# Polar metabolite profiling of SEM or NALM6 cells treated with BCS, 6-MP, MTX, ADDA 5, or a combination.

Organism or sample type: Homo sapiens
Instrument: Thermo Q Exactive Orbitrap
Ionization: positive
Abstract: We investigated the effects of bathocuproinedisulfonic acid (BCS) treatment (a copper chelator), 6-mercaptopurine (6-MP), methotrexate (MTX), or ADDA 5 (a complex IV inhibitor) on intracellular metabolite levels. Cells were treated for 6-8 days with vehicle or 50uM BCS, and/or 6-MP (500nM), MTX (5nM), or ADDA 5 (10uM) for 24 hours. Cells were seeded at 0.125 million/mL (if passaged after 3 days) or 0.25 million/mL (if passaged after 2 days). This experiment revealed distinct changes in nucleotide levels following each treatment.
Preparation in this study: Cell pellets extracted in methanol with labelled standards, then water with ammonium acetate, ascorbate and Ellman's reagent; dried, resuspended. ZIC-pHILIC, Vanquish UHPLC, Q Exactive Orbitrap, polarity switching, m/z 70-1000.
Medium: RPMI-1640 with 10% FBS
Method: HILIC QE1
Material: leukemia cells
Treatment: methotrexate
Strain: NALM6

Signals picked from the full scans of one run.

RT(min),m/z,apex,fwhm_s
9.77,151.096,9.9e4,23
9.77,439.223,9.5e4,23
9.77,237.196,9.4e4,21
9.77,258.071,8.9e4,15
9.77,115.086,8.3e4,15
9.77,327.139,7.2e4,21
9.77,234.077,6.9e4,10
9.80,197.092,6.8e5,50
9.80,364.098,5.8e5,36
9.80,264.071,4.1e5,61
9.80,172.024,3.9e5,16
9.80,280.066,2.4e5,16
9.80,306.081,2.4e5,39
9.80,206.113,2.2e5,29
9.80,531.156,2.1e5,24
9.80,332.108,1.9e5,15
9.80,360.054,1.4e5,34
9.80,335.097,1.2e5,36
9.80,322.094,1.1e5,40
9.80,248.087,9.7e4,11
9.80,386.080,8.8e4,15
9.80,196.006,6.9e4,34
9.82,295.077,2.8e5,16
9.82,220.092,1.1e5,24
9.82,85.076,9.6e4,19
9.82,330.092,7.2e4,11
9.82,202.108,6.9e4,15
9.90,319.076,6.0e5,19
9.93,484.129,6.9e5,18
9.93,518.256,5.1e5,36
9.93,721.506,4.1e5,36
9.93,435.219,3.5e5,36
9.93,444.379,3.2e5,36
9.93,506.256,3.1e5,65
9.93,430.108,3.0e5,26
9.93,228.050,2.6e5,23
9.93,461.358,2.5e5,36
9.93,230.113,2.5e5,34
9.93,467.101,2.3e5,15
9.93,214.118,1.8e5,57
9.93,394.097,1.6e5,31
9.93,761.587,1.4e5,32
9.93,495.109,1.3e5,19
9.93,201.050,1.3e5,24
9.93,250.055,1.3e5,11
9.93,548.228,1.2e5,19
9.93,503.229,1.2e5,29
9.93,115.123,1.1e5,36
9.93,279.082,1.1e5,27
9.93,229.199,1.1e5,40
9.93,351.045,1.1e5,13
9.93,234.148,1.1e5,11
9.93,392.129,1.0e5,18
9.93,150.997,1.0e5,16
9.93,210.039,1.0e5,13
9.93,176.139,1.0e5,23
9.93,412.097,9.8e4,27
9.93,325.064,9.6e4,6
9.93,176.055,9.4e4,23
9.93,190.107,9.1e4,24
9.93,124.039,9.0e4,50
9.93,602.955,8.7e4,11
9.93,72.081,7.9e4,21
9.93,198.095,6.6e4,10
9.96,329.061,7.1e5,16
9.96,230.027,3.3e5,37
9.96,385.027,2.1e5,11
9.96,289.066,1.6e5,37
9.96,412.389,1.2e5,29
9.96,391.036,1.1e5,11
9.96,160.097,7.7e4,29
9.98,152.016,7.5e4,18
9.98,135.055,6.1e4,11
10.01,149.082,1.2e5,55
10.01,125.092,1.2e5,15
10.01,173.201,8.4e4,21
10.01,99.055,8.0e4,19
10.04,393.102,1.2e5,32
10.04,445.382,9.0e4,21
10.04,118.079,7.8e4,19
10.07,376.134,1.4e5,23
10.07,124.124,1.3e5,28
10.07,182.077,7.2e4,10
10.09,362.069,4.2e5,15
10.09,346.087,3.5e5,31
10.09,377.082,2.8e5,37
10.09,410.373,1.2e5,26
10.09,222.060,1.1e5,39
10.09,131.085,8.0e4,55
10.09,172.141,7.9e4,18
10.12,389.080,8.9e5,13
10.12,318.092,4.2e5,13
10.12,318.081,3.4e5,19
10.12,437.091,3.2e5,45
10.12,363.055,2.6e5,15
10.12,253.045,1.4e5,11
10.12,363.103,1.3e5,34
10.12,169.097,1.2e5,86
10.12,411.124,1.1e5,18
10.12,522.251,1.1e5,21
